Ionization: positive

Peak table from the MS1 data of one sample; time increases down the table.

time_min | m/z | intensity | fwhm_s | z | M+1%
17.75 | 406.331 | 1.7e1 | 4 | - | -
17.75 | 473.370 | 1.3e1 | 5 | - | -
17.75 | 747.726 | 1.2e1 | 4 | - | -
17.76 | 575.522 | 4.9e1 | 7 | - | -
17.76 | 658.626 | 4.6e1 | 4 | - | -
17.76 | 629.581 | 4.3e1 | 3 | - | -
17.76 | 535.492 | 4.2e1 | 4 | - | -
17.76 | 628.575 | 4.1e1 | 6 | - | -
17.76 | 533.477 | 4.1e1 | 14 | - | -
17.76 | 273.175 | 3.8e1 | 4 | - | -
17.76 | 600.555 | 3.5e1 | 7 | - | -
17.76 | 671.627 | 3.0e1 | 5 | - | -
17.76 | 517.447 | 2.9e1 | 3 | - | -
17.76 | 506.475 | 2.4e1 | 5 | - | -
17.76 | 703.684 | 2.1e1 | 6 | - | -
17.76 | 477.422 | 2.1e1 | 6 | - | -
17.77 | 581.583 | 5.0e1 | 6 | - | -
17.77 | 615.557 | 4.7e1 | 8 | - | -
17.77 | 573.512 | 4.6e1 | 11 | - | -
17.77 | 524.521 | 4.2e1 | 4 | - | -
17.77 | 526.538 | 3.9e1 | 5 | - | -
17.77 | 732.729 | 2.4e1 | 3 | - | -
17.77 | 710.675 | 2.3e1 | 4 | - | -
17.77 | 493.443 | 2.2e1 | 4 | - | -
17.77 | 1055.907 | 1.8e1 | 7 | - | -
17.77 | 304.976 | 1.7e1 | 8 | - | -
17.77 | 553.551 | 4.7e1 | 7 | - | -
17.77 | 534.504 | 4.3e1 | 5 | - | -
17.77 | 572.509 | 3.5e1 | 7 | - | -
17.77 | 522.498 | 3.3e1 | 4 | - | -
17.77 | 508.490 | 3.2e1 | 8 | - | -
17.77 | 639.567 | 2.5e1 | 4 | - | -
17.77 | 243.949 | 7.1e0 | 3 | - | -
17.78 | 217.108 | 2.8e1 | 9 | - | -
17.79 | 145.990 | 3.1e1 | 3 | - | -
17.82 | 422.794 | 4.9e1 | 3 | - | -
17.82 | 365.804 | 2.8e1 | 2 | - | -
17.83 | 249.882 | 4.0e1 | 2 | - | -
17.83 | 178.996 | 3.1e1 | 3 | - | -
17.83 | 142.964 | 4.8e1 | 3 | - | -
17.83 | 462.821 | 4.2e1 | 4 | - | -
17.83 | 520.723 | 3.5e1 | 3 | - | -
17.83 | 215.897 | 2.7e1 | 4 | - | -
17.84 | 594.655 | 1.4e1 | 4 | - | -
17.87 | 442.734 | 1.1e1 | 5 | - | -
17.88 | 130.013 | 2.0e1 | 3 | - | -
17.88 | 362.791 | 1.8e1 | 5 | - | -
17.88 | 148.472 | 9.1e0 | 4 | - | -
17.88 | 429.735 | 2.5e1 | 4 | - | -
17.89 | 396.740 | 3.1e1 | 6 | - | -
17.90 | 253.913 | 3.8e1 | 6 | - | -
17.90 | 320.878 | 2.5e1 | 6 | - | -
17.90 | 160.953 | 1.9e1 | 3 | - | -
17.91 | 185.987 | 4.6e1 | 3 | - | -
17.91 | 129.960 | 2.4e1 | 6 | - | -
17.91 | 466.805 | 9.1e0 | 6 | - | -
17.92 | 299.907 | 3.2e1 | 4 | - | -
17.92 | 570.722 | 1.1e1 | 6 | - | -
17.93 | 112.961 | 4.3e1 | 16 | - | -
17.94 | 136.462 | 2.4e1 | 5 | - | -
17.94 | 109.025 | 1.7e1 | 4 | - | -
17.94 | 151.954 | 1.1e1 | 4 | - | -
17.94 | 143.044 | 8.1e0 | 4 | - | -
17.94 | 145.935 | 4.3e1 | 10 | - | -
17.94 | 140.957 | 3.2e1 | 4 | - | -
17.94 | 126.966 | 3.0e1 | 10 | - | -
17.94 | 125.964 | 1.5e1 | 4 | - | -
17.95 | 131.930 | 2.6e1 | 4 | - | -
17.95 | 160.977 | 1.2e1 | 5 | - | -
17.96 | 185.986 | 4.6e1 | 8 | - | -
17.96 | 512.821 | 4.1e1 | 5 | - | -
17.96 | 230.885 | 2.4e1 | 7 | - | -
17.96 | 187.960 | 1.7e1 | 3 | - | -
17.96 | 163.991 | 1.5e1 | 5 | - | -
17.96 | 148.475 | 1.4e1 | 3 | - | -
17.97 | 144.984 | 3.5e1 | 7 | - | -
17.97 | 180.992 | 2.0e1 | 4 | - | -
17.97 | 185.923 | 1.5e1 | 10 | - | -
17.97 | 295.890 | 1.4e1 | 3 | - | -
17.97 | 127.453 | 1.1e1 | 4 | - | -
17.98 | 494.814 | 3.8e1 | 5 | - | -
17.98 | 318.798 | 2.3e1 | 5 | - | -
17.98 | 277.862 | 1.3e1 | 11 | - | -
17.98 | 124.957 | 1.1e1 | 9 | - | -
17.98 | 122.968 | 9.1e0 | 4 | - | -
17.99 | 184.982 | 2.9e1 | 7 | - | -
17.99 | 109.022 | 1.9e1 | 12 | - | -
17.99 | 102.094 | 1.6e1 | 7 | - | -
17.99 | 157.974 | 9.1e0 | 5 | - | -
17.99 | 304.899 | 4.4e1 | 14 | - | -
17.99 | 110.521 | 3.5e1 | 8 | - | -
17.99 | 117.938 | 2.6e1 | 10 | - | -
17.99 | 301.893 | 2.1e1 | 8 | - | -
17.99 | 100.011 | 1.0e1 | 5 | - | -
18.00 | 146.978 | 2.3e1 | 8 | - | -
18.00 | 285.895 | 1.8e1 | 4 | - | -
18.01 | 480.726 | 3.8e1 | 6 | - | -
18.01 | 136.465 | 1.8e1 | 5 | - | -
18.01 | 261.884 | 1.3e1 | 8 | - | -
18.01 | 100.014 | 1.3e1 | 4 | - | -
